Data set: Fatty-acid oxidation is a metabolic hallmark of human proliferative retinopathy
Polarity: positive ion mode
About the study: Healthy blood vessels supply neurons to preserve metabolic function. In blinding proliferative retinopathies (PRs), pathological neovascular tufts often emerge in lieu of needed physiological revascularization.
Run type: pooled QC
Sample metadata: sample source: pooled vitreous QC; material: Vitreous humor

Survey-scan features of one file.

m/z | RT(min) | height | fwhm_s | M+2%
214.085 | 15.17 | 1.0e5 | 13 | -
118.065 | 15.25 | 6.5e5 | 66 | -
84.960 | 15.29 | 3.9e5 | 55 | -
214.085 | 15.29 | 1.2e5 | 10 | -
173.081 | 15.41 | 9.1e4 | 6 | -
118.065 | 15.44 | 6.2e5 | 11 | -
217.107 | 15.51 | 6.4e5 | 12 | -
214.085 | 15.55 | 1.2e5 | 24 | -
173.081 | 15.56 | 1.1e5 | 9 | -
217.107 | 15.57 | 6.4e5 | 4 | -
141.001 | 15.58 | 1.1e6 | 32 | -
125.987 | 15.60 | 1.2e6 | 10 | -
141.001 | 15.62 | 9.1e5 | 2 | -
173.081 | 15.67 | 1.1e5 | 4 | -
141.001 | 15.67 | 1.0e6 | 21 | -
149.024 | 15.67 | 8.7e5 | 14 | -
217.107 | 15.67 | 7.4e5 | 9 | -
173.081 | 15.70 | 8.3e4 | 4 | -
214.086 | 15.72 | 1.0e5 | 26 | -
217.107 | 15.76 | 7.0e5 | 3 | -
173.081 | 15.76 | 1.1e5 | 6 | -
125.987 | 15.79 | 1.2e6 | 24 | -
217.107 | 15.81 | 6.6e5 | 4 | -
214.096 | 15.83 | 1.1e5 | 2 | -
214.085 | 15.87 | 1.2e5 | 14 | -
173.081 | 15.89 | 8.7e4 | 8 | -
144.982 | 15.94 | 7.7e5 | 40 | -
